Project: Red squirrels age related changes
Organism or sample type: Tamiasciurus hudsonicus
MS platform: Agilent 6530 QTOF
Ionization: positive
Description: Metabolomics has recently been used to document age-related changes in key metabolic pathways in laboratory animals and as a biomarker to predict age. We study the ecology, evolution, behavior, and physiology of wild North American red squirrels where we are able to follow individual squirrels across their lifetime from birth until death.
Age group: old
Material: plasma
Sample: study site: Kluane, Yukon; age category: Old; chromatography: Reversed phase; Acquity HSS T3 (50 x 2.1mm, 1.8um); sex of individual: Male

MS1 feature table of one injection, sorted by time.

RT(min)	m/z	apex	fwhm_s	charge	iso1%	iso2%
23.06	650.423	9.2e3	3	2	71	-
23.06	419.315	6.7e3	3	-	-	-
23.06	309.211	6.2e3	4	-	-	-
23.06	750.473	6.1e3	3	1	48	-
23.06	728.483	5.6e3	6	1	47	-
23.06	423.306	5.0e3	4	-	-	-
23.06	461.330	5.0e3	6	-	-	-
23.06	607.407	4.6e3	4	-	-	-
23.06	350.239	4.5e3	3	-	-	-
23.06	626.431	4.5e3	3	-	-	-
23.06	629.420	4.5e3	3	-	-	-
23.06	882.745	3.7e3	23	-	-	-
23.06	809.528	3.5e3	5	-	-	-
23.06	427.763	3.3e3	4	-	-	-
23.06	871.549	3.2e3	6	-	-	-
23.06	423.744	2.8e3	4	-	-	-
23.06	584.381	1.9e4	3	2	61	-
23.06	581.903	8.2e3	3	2	69	-
23.06	603.918	7.2e3	3	2	74	-
23.06	358.307	3.7e3	3	-	-	-
23.06	794.527	3.0e3	5	-	-	-
23.07	562.370	1.8e4	3	2	68	-
23.07	540.357	1.6e4	3	2	60	-
23.07	365.202	1.2e4	2	1	29	-
23.07	269.248	1.0e4	3	1	22	-
23.07	559.890	7.7e3	3	2	67	-
23.07	154.102	4.0e3	3	-	-	-
23.07	174.615	4.0e3	3	-	-	-
23.08	872.594	1.5e4	7	1	51	48
23.08	518.344	1.5e4	3	2	45	-
23.08	496.336	1.4e4	4	2	41	-
23.08	537.876	6.5e3	3	2	72	-
23.08	851.606	6.0e3	3	-	-	-
23.08	515.865	5.9e3	3	2	56	-
23.08	870.544	4.2e3	4	-	-	-
23.08	523.367	2.7e3	11	-	-	-
23.09	474.318	8.9e3	3	2	54	-
23.09	493.853	4.7e3	3	-	-	-
23.09	876.634	4.5e3	10	-	-	-
23.09	861.572	4.1e3	8	-	-	-
23.09	517.373	3.8e3	8	-	-	-
23.09	471.835	3.6e3	3	2	63	-
23.09	497.345	3.4e3	5	-	-	-
23.09	874.772	3.3e3	5	-	-	-
23.09	969.672	3.0e3	2	-	-	-
23.09	475.333	2.9e3	6	-	-	-
23.10	452.304	7.8e3	3	2	44	-
23.10	478.331	7.5e3	6	1	43	-
23.10	881.597	6.6e3	2	-	-	-
23.10	427.770	5.2e3	3	-	-	-
23.10	325.310	5.0e3	3	-	-	-
23.10	868.523	4.9e3	4	1	57	-
23.10	898.771	4.5e3	15	-	-	-
23.10	487.375	4.5e3	3	-	-	-
23.10	693.461	3.3e3	3	-	-	-
23.10	890.550	2.9e3	3	-	-	-
23.11	793.568	6.3e3	4	-	-	-
23.11	430.291	5.1e3	3	2	62	-
23.11	794.555	4.8e3	3	-	-	-
23.11	416.756	4.2e3	5	2	73	-
23.11	872.757	4.1e3	11	-	-	-
23.11	143.029	3.8e3	6	-	-	-
23.11	448.767	2.7e3	24	-	-	-
23.11	848.559	2.6e3	6	-	-	-
23.11	749.538	6.0e3	3	1	45	-
23.11	439.318	4.1e3	3	-	-	-
23.11	444.782	3.2e3	7	-	-	-
23.11	379.291	3.1e3	7	-	-	-
23.12	850.609	1.1e4	8	1	49	-
23.12	705.513	6.0e3	3	1	48	-
23.12	661.487	5.8e3	3	1	43	-
23.12	185.110	3.2e3	15	-	-	-
23.12	824.547	2.6e3	8	-	-	-
23.13	820.558	8.0e3	5	1	53	-
23.13	311.236	7.8e3	3	-	-	-
23.13	617.461	6.4e3	3	-	-	-
23.13	573.434	6.4e3	3	1	37	-
23.13	803.548	6.0e3	3	-	-	-
23.13	74.097	4.2e3	7	-	-	-
23.13	883.552	4.0e3	6	-	-	-
23.13	604.432	3.3e3	4	1	59	-
23.13	335.230	2.7e3	2	-	-	-
23.14	837.549	1.7e4	4	-	-	-
23.14	566.419	9.2e3	4	-	-	-
23.14	529.407	6.5e3	3	1	32	-
23.14	436.343	6.1e3	2	-	-	-
23.14	862.562	4.7e3	6	-	-	-
23.14	588.400	3.5e3	3	-	-	-
23.14	149.023	2.9e3	2	-	-	-
23.15	426.757	8.2e3	6	-	-	-
23.15	485.377	6.3e3	3	-	-	-
23.16	416.374	1.3e4	4	1	31	-
23.16	473.246	6.0e3	3	-	-	-
23.16	129.054	4.7e3	3	-	-	-
23.16	409.277	4.3e3	3	-	-	-
23.16	786.568	4.2e3	3	-	-	-
23.16	71.086	3.8e3	4	-	-	-
23.16	475.239	3.3e3	3	-	-	-
23.16	756.521	3.1e3	5	1	59	-
23.16	225.649	2.8e3	3	-	-	-
23.16	526.337	2.7e3	9	-	-	-
23.16	364.265	7.0e3	2	2	46	-
23.16	402.356	5.5e3	2	-	-	-
23.16	377.323	3.9e3	4	-	-	-
23.16	848.578	3.2e3	6	1	67	-
23.16	147.068	3.1e3	2	-	-	-
23.16	388.341	2.7e3	3	-	-	-
23.17	361.304	7.3e3	3	-	-	-
23.17	567.379	6.3e3	2	-	-	-
23.17	235.169	5.2e3	3	-	-	-
23.17	181.120	4.3e3	3	-	-	-
23.17	363.291	3.1e3	4	-	-	-
23.18	804.567	4.9e3	9	1	60	-
23.18	513.329	4.0e3	3	-	-	-
23.19	857.574	1.4e4	9	-	-	-
23.19	326.237	1.4e4	3	2	42	-
23.19	440.373	1.2e4	3	-	-	-
23.19	401.342	1.2e4	3	-	-	-
23.19	592.433	7.4e3	4	1	45	-
23.19	447.761	4.2e3	10	2	59	-
23.19	830.564	3.9e3	12	1	55	-
23.20	485.361	1.3e4	3	1	31	-
23.20	538.420	8.5e3	3	1	38	-
23.21	385.347	1.2e4	3	-	-	-
23.21	580.433	6.2e3	3	1	39	-
23.21	601.516	4.6e3	21	1	52	-
23.21	461.361	4.5e3	3	-	-	-
23.21	520.346	2.7e3	6	-	-	-
23.21	397.273	1.8e4	3	-	-	-
23.21	834.580	1.3e4	3	1	50	-
23.21	802.562	1.2e4	6	1	52	-
23.21	245.226	8.6e3	3	-	-	-
23.21	375.292	3.0e3	3	-	-	-
23.21	169.107	2.7e3	5	-	-	-
23.22	860.588	1.1e4	4	1	55	-
23.22	309.244	8.2e3	3	2	37	-
23.22	613.438	3.2e3	5	-	-	-
23.23	862.564	1.3e4	5	1	52	80
23.23	501.357	9.2e3	4	1	37	24
23.23	896.585	6.3e3	4	1	57	66
23.23	843.583	5.5e3	10	-	-	-
23.23	439.279	5.3e3	4	-	-	-
23.23	334.308	3.5e3	2	-	-	-
23.23	873.587	3.1e3	5	-	-	-
23.23	887.565	2.7e3	11	-	-	-
23.23	381.224	2.7e3	4	-	-	-
23.23	412.239	2.7e3	3	-	-	-
23.24	824.549	1.7e4	4	1	45	30
23.24	607.497	1.2e4	3	1	52	-
23.24	421.256	8.8e3	4	1	34	-
23.24	380.228	8.0e3	3	-	-	-
23.24	408.252	7.8e3	4	-	-	-
23.24	881.573	7.5e3	6	-	-	-
23.24	427.260	7.2e3	11	1	26	-
23.24	369.233	5.5e3	5	-	-	-
23.24	444.256	5.4e3	4	-	-	-
23.24	366.230	5.1e3	3	-	-	-
23.24	866.573	4.7e3	4	1	48	56
23.24	467.207	4.2e3	6	-	-	-
23.24	679.539	4.0e3	4	-	-	-
23.24	411.248	3.6e3	5	-	-	-
23.24	904.555	3.4e3	6	1	68	-
23.24	448.276	3.2e3	2	-	-	-
23.24	894.555	3.1e3	4	-	-	-
23.24	518.332	2.8e3	8	-	-	-
23.24	870.567	2.8e3	6	1	70	-
23.25	182.630	8.3e3	4	2	26	-
23.25	408.309	5.4e3	4	-	-	-
23.25	585.381	5.3e3	3	-	-	-
23.25	337.275	4.3e3	3	-	-	-
23.25	329.243	4.1e3	4	-	-	-
23.25	780.532	4.0e3	4	-	-	-
23.25	359.258	3.7e3	3	-	-	-
23.25	846.563	3.6e3	8	1	64	-
23.25	479.371	2.8e3	4	-	-	-
23.26	495.306	6.2e3	3	-	-	-
23.26	434.216	3.8e3	4	-	-	-
23.26	756.550	7.3e3	4	1	47	52
23.26	701.548	7.2e3	27	-	-	-
23.26	583.371	3.2e3	3	-	-	-
23.27	457.330	1.4e4	3	1	30	12
23.27	569.386	7.7e3	3	1	38	-
23.27	406.758	5.5e3	5	1	27	-
23.27	483.346	5.1e3	3	1	34	-
23.27	435.345	5.0e3	3	1	31	-
23.27	391.321	3.5e3	5	-	-	-
23.27	185.108	3.2e3	12	-	-	-
23.27	567.382	2.9e3	2	-	-	-
23.27	705.544	2.6e3	6	-	-	-
23.28	345.279	1.0e4	4	1	25	-
23.28	368.267	5.1e3	3	-	-	-
23.29	182.969	7.0e3	21	-	-	-
23.29	855.733	3.9e3	53	1	61	-
23.29	702.549	3.8e3	24	-	-	-
23.29	882.754	3.4e3	15	1	65	42
23.29	863.704	3.2e3	12	-	-	-
23.30	675.675	8.2e3	3	1	53	-
23.30	433.270	6.0e3	3	-	-	-
23.30	431.350	5.1e3	24	1	31	-
23.30	781.619	3.8e3	5	-	-	-
23.30	422.295	3.1e3	3	-	-	-
23.30	110.009	3.1e3	41	-	-	-
23.31	687.551	7.5e3	10	1	50	27
23.31	907.770	6.1e3	10	-	-	-
23.31	538.389	3.9e3	4	-	-	-
23.31	188.648	3.4e3	3	-	-	-
23.31	409.325	3.3e3	3	-	-	-
23.31	896.568	2.8e3	2	-	-	-
23.32	602.419	1.3e4	3	-	-	-
23.32	349.242	6.5e3	3	-	-	-
23.32	603.412	5.9e3	3	-	-	-
23.32	647.510	5.0e3	4	1	48	-
23.32	309.694	3.5e3	3	-	-	-
23.32	144.970	3.3e3	20	-	-	-
23.32	899.776	3.2e3	6	1	55	-
23.32	451.335	2.9e3	8	-	-	-
23.32	611.427	2.9e3	11	-	-	-
23.32	820.569	1.2e4	12	1	34	-
23.32	614.376	6.8e3	3	-	-	-
23.32	553.407	6.2e3	3	1	32	-
23.32	261.173	3.2e3	3	-	-	-
23.32	891.732	2.7e3	5	1	75	-
23.33	822.562	1.4e4	7	-	-	-
23.33	424.329	1.1e4	4	-	-	-
23.33	428.771	9.6e3	6	2	59	-
23.33	673.579	7.2e3	9	1	37	-
23.33	630.369	6.9e3	4	-	-	-
23.33	844.572	4.8e3	3	-	-	-
23.33	782.584	4.0e3	5	-	-	-
23.33	519.369	3.4e3	4	-	-	-
23.34	182.973	6.5e3	4	-	-	-
23.34	485.355	5.1e3	7	1	37	-
23.34	826.568	3.2e3	6	-	-	-
23.35	345.279	1.3e4	3	1	24	-
23.35	478.331	4.7e3	7	-	-	-
23.35	419.768	3.0e3	9	-	-	-
23.35	129.978	2.7e3	11	-	-	-
23.36	708.464	6.5e3	4	2	64	-
23.36	628.433	5.5e3	3	1	53	-
23.36	730.481	4.2e3	3	2	76	-
23.36	479.970	3.2e3	3	3	73	-
23.36	899.521	3.1e3	9	1	88	-
23.37	180.117	1.3e4	3	2	25	-
23.37	686.451	9.6e3	4	2	73	-
23.37	683.972	3.7e3	3	2	92	-
23.37	896.534	2.8e3	5	-	-	-
23.37	323.267	2.7e3	3	-	-	-
23.37	705.983	2.6e3	3	-	-	-
23.37	664.439	1.4e4	4	2	71	-
23.37	506.363	6.9e3	8	1	38	-
23.37	661.959	5.7e3	3	2	62	-
23.37	367.144	3.9e3	6	-	-	-
23.37	430.770	3.8e3	13	-	-	-
23.37	613.447	3.6e3	4	-	-	-
23.38	642.424	1.8e4	3	2	71	-
23.38	639.944	6.8e3	3	2	64	-
23.38	845.601	3.5e3	3	-	-	-
23.39	271.262	1.1e4	3	-	-	-
23.39	617.933	8.0e3	3	2	66	-
23.39	756.524	3.7e3	4	1	55	-
23.40	155.111	1.1e4	3	2	23	-
23.40	290.238	9.9e3	3	2	40	-
23.40	595.919	7.9e3	3	2	70	-
23.40	196.135	6.4e3	3	-	-	-
23.40	573.908	6.1e3	4	2	78	-
23.40	310.751	5.2e3	3	-	-	-
23.40	293.244	4.3e3	4	-	-	-
23.41	776.574	4.2e3	5	-	-	-
23.41	804.573	3.1e3	14	1	54	-
23.42	554.374	1.7e4	4	2	64	-
23.42	405.752	7.8e3	8	2	53	-
23.42	532.361	1.4e4	4	2	61	-
23.42	551.893	6.1e3	4	2	76	-
23.42	719.564	3.8e3	5	-	-	-
23.42	788.578	3.7e3	13	1	77	-
23.43	510.347	1.3e4	3	2	59	-
23.43	820.552	1.2e4	8	-	-	-
23.43	529.879	6.3e3	3	2	47	-
23.43	507.866	6.0e3	3	2	65	-
23.43	997.701	3.6e3	4	1	65	-
23.43	585.375	3.1e3	4	-	-	-
23.44	488.335	1.2e4	3	2	62	-
23.44	953.684	4.2e3	3	-	-	-
23.44	393.295	3.8e3	3	-	-	-
23.44	815.577	3.2e3	5	-	-	-
23.45	864.576	1.2e4	4	-	-	-
23.45	466.322	9.7e3	3	2	52	-
23.45	909.653	5.3e3	3	-	-	-
23.45	485.853	4.1e3	3	-	-	-
23.45	440.772	3.9e3	4	-	-	-
23.45	910.637	3.2e3	4	-	-	-
23.45	891.728	3.0e3	8	-	-	-
23.45	909.769	3.0e3	4	1	66	-
23.45	848.577	2.9e3	13	1	60	58
23.45	395.314	2.7e3	3	-	-	-
23.46	853.725	1.1e4	5	-	-	-
23.46	865.602	9.7e3	4	1	83	37
23.46	182.971	7.1e3	6	-	-	-
23.46	419.312	5.7e3	9	1	42	-
23.46	176.952	4.1e3	6	-	-	-
23.46	781.625	4.0e3	3	-	-	-
23.46	875.722	3.6e3	2	-	-	-
23.46	463.843	3.6e3	3	-	-	-
23.47	444.311	6.3e3	4	2	54	-
23.47	674.564	2.8e3	4	-	-	-
23.47	863.695	2.6e3	7	-	-	-
23.47	821.580	9.4e3	3	-	-	-
23.47	571.401	2.9e3	4	-	-	-
23.48	661.528	1.1e4	3	1	43	-
23.48	844.598	1.1e4	8	1	46	-
23.48	777.570	7.2e3	4	1	56	22
23.48	846.579	3.9e3	16	-	-	-
23.48	418.759	3.6e3	9	-	-	-
23.48	393.311	3.1e3	3	-	-	-
23.48	632.464	2.8e3	4	1	50	-
23.49	742.507	5.0e3	3	-	-	-
23.49	691.540	4.3e3	2	-	-	-
23.50	316.253	1.1e4	3	2	54	-
23.50	733.544	7.9e3	4	1	60	24
23.50	319.261	6.4e3	3	1	24	-
23.50	785.565	2.7e3	7	-	-	-
23.51	594.450	1.4e4	3	1	35	-
23.51	718.504	9.5e3	3	-	-	-
23.51	689.521	6.9e3	3	-	-	-
23.52	541.354	1.7e4	3	1	35	-
23.52	645.491	7.3e3	3	1	39	-
23.52	503.376	4.2e3	7	-	-	-
23.52	775.577	4.0e3	5	-	-	-
23.52	347.292	3.4e3	4	-	-	-
23.52	423.344	7.7e3	3	-	-	-
23.53	517.356	5.8e3	3	1	39	-
23.53	167.070	2.7e3	8	-	-	-
23.54	557.440	7.5e3	3	1	36	-
23.54	654.452	3.7e3	4	-	-	-
23.55	880.744	1.5e4	28	-	-	-
23.55	513.413	6.7e3	4	1	32	-
23.55	569.386	5.8e3	4	1	36	-
23.55	895.747	4.9e3	29	-	-	-
23.55	781.623	3.7e3	8	-	-	-
23.55	830.591	2.9e3	9	1	66	-
23.56	141.960	1.7e4	55	-	-	-
23.56	697.580	8.2e3	7	-	-	-
23.56	758.556	3.7e3	8	1	63	-
23.56	185.109	3.5e3	10	-	-	-
23.57	905.749	7.3e3	23	-	-	-
23.57	585.382	6.3e3	3	1	39	-
23.57	645.476	5.4e3	5	-	-	-
23.57	469.380	5.0e3	4	-	-	-
23.57	425.360	4.3e3	2	-	-	-
23.57	875.734	3.4e3	20	-	-	-
23.57	305.019	2.8e3	55	-	-	-
23.57	881.750	8.0e3	29	-	-	-
23.57	687.548	5.5e3	12	1	51	-
23.57	98.962	4.3e3	41	-	-	-
23.57	608.464	3.3e3	4	1	57	-
23.57	135.926	3.0e3	30	-	-	-
23.57	381.337	2.7e3	4	-	-	-
23.58	116.986	7.7e3	42	-	-	-
23.58	167.010	6.2e3	51	-	-	-
23.58	455.319	6.1e3	10	1	35	-
23.58	122.977	3.4e3	44	-	-	-
23.59	784.580	1.1e4	7	1	53	87
23.59	463.379	9.7e3	8	1	40	20
23.59	159.982	7.1e3	56	-	-	-
23.59	748.535	5.9e3	4	-	-	-
23.59	420.772	5.8e3	5	-	-	-
23.59	421.311	4.3e3	5	-	-	-
23.59	717.556	4.2e3	6	-	-	-
23.59	874.780	3.9e3	21	-	-	-
23.60	508.437	4.6e3	6	1	51	-
23.60	421.317	4.4e3	6	-	-	-
23.60	501.351	3.0e3	8	1	38	-
23.61	271.680	8.7e3	4	2	34	-
23.61	723.506	5.6e3	4	-	-	-
23.61	565.304	4.8e3	4	-	-	-
23.61	126.986	4.8e3	21	-	-	-
23.61	760.553	4.4e3	7	1	58	-
23.61	707.566	4.3e3	5	-	-	-
23.61	494.420	3.2e3	4	-	-	-
23.61	477.396	2.7e3	5	-	-	-
23.62	547.334	7.6e3	3	1	35	-
23.62	565.308	4.9e3	6	-	-	-
23.62	756.557	4.7e3	4	1	70	85
23.62	251.167	3.9e3	5	-	-	-
23.62	846.578	3.7e3	5	-	-	-
23.62	558.301	3.0e3	4	1	50	-
23.62	838.558	1.1e4	5	-	-	-
23.62	774.565	1.1e4	6	1	54	23
23.62	872.768	6.1e3	21	-	-	-
23.62	113.976	3.5e3	42	-	-	-
23.62	734.576	3.4e3	4	-	-	-
23.62	845.600	3.2e3	6	-	-	-
23.63	729.559	9.5e3	4	1	50	-
23.63	808.572	4.2e3	18	-	-	-
23.63	467.353	4.1e3	4	-	-	-
23.64	425.341	1.3e4	3	1	29	-
23.64	655.490	1.1e4	5	1	43	12
23.64	826.593	9.8e3	17	1	50	-
23.64	173.961	9.7e3	61	-	-	-
23.64	385.347	8.4e3	3	1	31	-
